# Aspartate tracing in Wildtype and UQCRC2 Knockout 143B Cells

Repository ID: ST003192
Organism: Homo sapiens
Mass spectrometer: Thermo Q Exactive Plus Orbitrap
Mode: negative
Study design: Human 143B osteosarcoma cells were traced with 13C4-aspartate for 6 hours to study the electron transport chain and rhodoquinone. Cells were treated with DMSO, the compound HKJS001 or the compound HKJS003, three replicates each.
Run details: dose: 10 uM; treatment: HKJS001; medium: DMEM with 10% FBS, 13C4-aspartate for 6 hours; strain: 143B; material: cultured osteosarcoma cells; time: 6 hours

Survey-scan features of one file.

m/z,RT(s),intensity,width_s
184.097,385,2.7e4,32
164.107,385,2.6e4,57
187.106,385,2.6e4,9
167.053,385,2.6e4,15
99.924,385,2.5e4,13
133.086,385,2.5e4,28
179.055,385,2.3e4,6
180.032,386,7.8e4,17
139.006,386,7.8e4,4
233.077,386,5.0e4,17
117.048,386,3.9e4,23
236.870,386,3.1e4,35
215.055,386,2.7e4,16
113.034,388,1.9e5,19
114.935,388,4.3e4,12
228.931,388,2.8e4,20
157.024,389,1.8e5,15
173.956,389,7.1e4,78
157.117,389,5.2e4,10
192.032,389,5.1e4,22
143.045,389,4.3e4,19
122.966,389,3.6e4,55
155.946,391,4.6e4,44
108.020,391,4.4e4,22
296.073,391,3.3e4,16
79.956,391,3.1e4,30
88.002,391,3.0e4,26
129.054,392,2.7e5,10
206.046,392,1.3e5,52
139.006,392,9.1e4,22
194.939,392,4.7e4,49
136.039,392,4.5e4,48
126.091,392,3.5e4,57
201.048,392,3.3e4,20
157.131,392,3.2e4,6
291.065,392,3.2e4,15
150.055,392,2.9e4,19
367.139,392,4.0e4,19
255.132,393,1.6e5,17
145.050,393,1.3e5,6
81.044,393,7.9e4,7
157.129,393,7.4e4,17
122.035,393,7.2e4,6
125.899,393,5.6e4,12
136.050,393,5.5e4,7
174.061,393,5.0e4,20
186.077,393,4.4e4,6
99.018,393,4.1e4,60
107.024,393,3.5e4,7
140.034,393,3.2e4,15
204.912,393,3.0e4,41
128.070,393,2.6e4,12
289.070,394,5.4e4,16
327.159,395,1.0e5,20
290.037,395,3.7e4,17
156.943,395,3.5e4,42
242.872,395,2.8e4,44
156.050,395,2.5e4,10
255.100,395,2.3e4,9
78.965,396,3.7e4,54
214.054,396,3.2e4,6
152.995,398,5.5e4,20
156.065,398,3.4e4,13
93.030,398,2.7e4,19
188.938,398,2.5e4,9
208.097,398,2.4e4,7
197.081,398,2.4e4,12
157.186,398,2.4e4,13
125.898,399,4.8e4,10
162.959,399,4.8e4,13
184.097,399,3.0e4,51
152.028,399,2.7e4,12
172.097,399,2.5e4,25
99.924,399,2.4e4,10
179.070,401,2.8e4,28
149.060,401,2.7e4,25
186.084,401,2.6e4,9
96.976,402,6.9e4,113
170.117,402,4.9e4,61
174.953,402,4.9e4,38
114.935,402,4.5e4,13
253.117,402,4.4e4,7
312.011,402,3.7e4,44
124.050,402,3.2e4,10
152.034,402,3.0e4,9
211.169,402,2.8e4,60
128.070,402,2.5e4,7
154.094,402,2.4e4,7
163.075,402,2.4e4,6
198.953,404,4.3e4,95
77.968,404,3.9e4,77
156.110,404,2.8e4,9
126.018,404,2.6e4,22
292.891,404,2.4e4,55
162.066,405,3.2e4,7
325.143,407,4.3e4,11
198.113,407,3.2e4,52
282.084,407,3.1e4,20
156.138,407,3.0e4,42
134.893,407,2.9e4,15
107.933,407,2.9e4,16
122.060,407,2.6e4,10
215.092,407,2.6e4,6
115.002,407,2.6e4,19
172.045,407,2.4e4,9
111.080,407,2.4e4,33
95.979,408,9.0e4,121
162.039,408,4.5e4,16
186.157,408,3.1e4,46
127.050,408,2.5e4,6
183.065,408,2.3e4,10
187.107,409,5.4e4,20
125.898,409,4.8e4,15
108.020,409,3.9e4,13
272.883,409,3.6e4,48
206.066,411,1.4e5,23
391.092,411,4.1e4,16
211.169,411,3.4e4,7
88.002,411,3.0e4,15
317.111,411,2.4e4,10
125.899,412,4.6e4,10
82.040,412,3.2e4,16
214.188,412,2.9e4,7
308.012,413,3.6e4,29
157.130,414,7.3e4,6
146.965,414,5.2e4,23
258.014,414,4.4e4,28
317.099,414,3.1e4,9
126.091,414,2.9e4,13
156.110,414,2.7e4,13
127.896,414,2.5e4,16
99.924,414,2.5e4,6
91.021,415,2.4e5,12
369.109,415,9.9e4,27
168.077,415,7.8e4,16
157.115,415,7.1e4,19
201.076,415,4.7e4,30
162.957,415,4.1e4,58
189.076,415,3.6e4,23
124.050,415,3.5e4,10
72.008,415,3.2e4,33
93.030,415,2.7e4,7
283.247,415,2.5e4,90
218.103,415,2.5e4,15
228.088,415,2.4e4,4
87.044,417,1.9e5,71
308.057,417,7.7e4,67
152.001,417,6.7e4,19
203.051,417,6.6e4,25
114.934,417,3.5e4,20
181.062,417,2.9e4,16
184.061,417,2.6e4,12
215.092,417,2.4e4,7
105.054,417,2.4e4,13
511.113,417,2.4e4,25
422.081,417,2.4e4,17
405.104,418,1.9e5,19
265.044,418,1.6e5,16
208.934,418,4.5e4,29
235.953,418,3.7e4,58
120.044,418,2.9e4,45
229.071,418,2.8e4,41
313.931,418,2.7e4,71
384.125,420,2.6e5,16
218.022,420,1.3e5,25
273.076,420,4.7e4,20
413.136,420,4.0e4,26
602.242,420,3.6e4,20
177.091,420,2.8e4,26
201.149,420,2.7e4,6
225.054,420,2.7e4,16
594.211,421,1.5e5,16
232.924,421,1.2e5,51
119.049,421,1.1e5,17
220.046,421,9.9e4,23
139.006,421,8.7e4,20
300.025,421,8.4e4,22
564.183,421,8.4e4,12
417.060,421,6.8e4,17
259.129,421,5.6e4,16
598.133,421,4.6e4,13
174.946,421,4.2e4,60
114.934,421,3.9e4,10
427.085,421,3.6e4,20
246.057,421,2.8e4,26
139.039,421,2.7e4,15
134.060,421,2.7e4,16
238.025,421,2.6e4,20
179.055,421,2.5e4,7
439.041,421,2.4e4,19
132.866,421,2.3e4,6
491.988,421,2.9e4,16
602.152,421,2.9e4,12
600.130,421,2.4e4,16
163.039,422,1.7e5,16
151.060,422,1.0e5,19
336.898,422,5.9e4,22
125.898,422,4.2e4,10
156.065,422,4.2e4,81
196.064,422,4.1e4,19
144.065,422,3.9e4,32
211.169,422,3.1e4,20
149.059,422,3.1e4,10
253.996,422,3.0e4,16
153.054,422,2.7e4,63
191.107,422,2.6e4,7
175.071,422,2.4e4,22
503.082,422,2.3e4,19
165.091,422,2.3e4,9
586.178,423,5.8e4,13
595.214,423,4.5e4,16
406.107,423,4.3e4,19
423.102,423,3.2e4,20
140.070,424,1.0e5,87
421.078,424,1.0e5,19
406.902,424,7.2e4,29
599.133,424,3.0e4,13
172.097,424,2.6e4,6
361.140,424,2.6e4,12
150.055,424,2.5e4,26
134.893,424,2.4e4,17
149.044,425,3.9e4,13
105.033,425,3.7e4,67
348.087,425,3.7e4,12
165.054,425,3.3e4,55
369.098,425,2.8e4,15
88.003,425,2.7e4,7
242.040,427,1.2e5,28
222.043,427,2.9e4,12
111.080,427,2.4e4,10
187.106,427,2.3e4,16
108.020,428,3.8e4,6
341.171,428,3.1e4,12
133.086,428,2.4e4,9
260.038,430,6.5e4,22
246.109,430,6.3e4,23
105.018,430,4.0e4,19
137.939,430,3.5e4,65
126.091,430,3.1e4,19
72.008,430,2.5e4,9
413.123,430,2.5e4,29
191.107,430,2.4e4,25
326.010,430,2.5e4,29
157.128,431,7.6e4,35
187.060,431,5.0e4,102
114.934,431,3.0e4,9
157.115,433,6.6e4,9
125.899,433,5.4e4,6
128.009,433,4.7e4,12
214.188,433,2.6e4,26
215.055,433,2.4e4,20
201.149,433,2.4e4,9
107.035,434,2.0e5,7
148.050,434,6.4e4,6
91.029,434,6.4e4,6
91.039,434,3.9e4,54
115.002,434,2.9e4,41
124.050,434,2.6e4,7
139.006,436,6.7e4,6
155.946,436,3.9e4,42
136.039,436,3.3e4,49
78.965,436,3.1e4,9
173.092,437,1.4e5,15
157.128,437,7.3e4,22
162.959,437,4.2e4,20
114.935,437,3.3e4,6
113.034,437,3.0e4,26
204.912,437,2.9e4,17
120.044,437,2.4e4,10
283.247,437,2.3e4,17
162.039,438,5.4e4,9
196.073,438,3.9e4,12
156.138,438,2.8e4,13
228.931,438,2.6e4,12
172.097,438,2.5e4,10
156.943,438,2.5e4,13
93.000,438,2.3e4,23
242.114,438,2.3e4,15
400.129,439,3.0e4,16
171.076,440,4.4e4,16
164.037,441,1.6e5,13
75.007,441,1.2e5,363
90.932,441,9.2e4,60
139.006,441,7.7e4,6
157.128,441,6.7e4,17
316.097,441,3.3e4,15
105.018,441,2.8e4,10
114.933,441,2.8e4,17
132.055,443,2.5e5,6
145.050,443,2.4e5,6
131.034,443,1.2e5,47
91.029,443,1.1e5,4
118.040,443,9.6e4,4
121.051,443,8.9e4,4
120.055,443,8.5e4,12
123.055,443,7.7e4,7
166.060,443,3.8e4,7
233.077,443,3.7e4,12
355.097,443,3.5e4,36
290.088,443,3.4e4,13
183.065,443,2.6e4,23
173.045,443,2.6e4,10
224.092,443,2.5e4,3
197.081,443,2.4e4,16
239.003,444,5.2e4,17
245.114,444,5.1e4,13
125.899,444,3.8e4,6
107.933,444,3.3e4,38
99.924,444,2.9e4,28
360.010,445,2.6e4,22
96.968,446,1.3e5,170
361.007,446,9.0e4,20
157.115,446,6.3e4,13
144.065,446,3.1e4,16
291.065,446,2.4e4,13
242.051,447,7.6e4,22
111.044,447,7.3e4,125
97.064,447,2.3e4,16
367.105,449,2.3e5,14
75.007,449,1.6e5,17
179.055,449,1.1e5,23
153.016,449,4.0e4,15
322.082,449,3.9e4,13
282.033,449,3.0e4,17
141.018,449,2.6e4,9
88.003,449,2.6e4,10
323.078,449,1.3e5,13
366.108,449,6.2e4,14
111.019,450,2.0e5,22
287.052,450,1.7e5,16
71.012,450,1.1e5,19
283.029,450,9.1e4,19
127.039,450,3.8e4,78
163.075,450,2.4e4,15
113.023,452,1.5e5,26
78.958,452,1.1e5,170
143.034,452,5.6e4,32
267.025,452,3.9e4,12
114.935,452,3.7e4,17
137.023,452,3.6e4,67
157.131,452,3.1e4,9
162.958,452,3.1e4,7
103.997,452,2.6e4,7
305.044,453,2.1e5,20
74.992,453,1.1e5,52
157.129,453,6.2e4,12
125.899,453,5.6e4,10
91.930,453,3.1e4,16
129.054,454,2.3e5,7
136.050,454,3.1e4,10
172.097,454,2.8e4,15
72.008,454,2.5e4,7
142.094,454,2.4e4,6
167.020,454,2.3e4,7
180.957,456,6.0e4,35
77.968,456,4.7e4,41
120.044,456,2.9e4,19
204.912,456,2.9e4,13
206.046,457,9.6e4,39
211.000,457,9.2e4,13
253.092,457,5.5e4,13
162.959,457,3.6e4,6
127.896,457,2.9e4,23
164.107,457,2.4e4,23
369.120,459,6.9e4,9
328.925,459,3.5e4,72
78.965,459,3.3e4,25
158.128,459,3.2e4,6
306.048,459,2.9e4,18
141.018,459,2.6e4,12
368.124,459,2.6e4,10
157.128,460,7.0e4,10
117.927,460,5.4e4,97
162.958,460,5.2e4,6
118.040,460,4.5e4,7
377.142,460,4.1e4,38
133.051,460,3.9e4,7
214.188,460,3.2e4,26
186.157,460,2.7e4,36
320.091,460,2.6e4,12
93.000,460,2.6e4,16
149.059,460,2.5e4,13
121.039,462,2.4e5,9
101.023,462,2.0e5,9
371.136,462,7.3e4,13
194.939,462,5.3e4,36
144.073,462,3.6e4,31
168.910,462,3.4e4,36
192.050,462,3.2e4,15
198.953,462,3.0e4,7
312.011,462,2.4e4,36
203.053,463,1.2e5,10
140.964,463,5.7e4,38
363.022,463,4.7e4,17
268.071,463,4.3e4,34
221.051,463,4.2e4,10
243.046,463,3.9e4,7
122.966,463,3.8e4,38
132.983,463,3.0e4,36
243.033,463,2.5e4,9
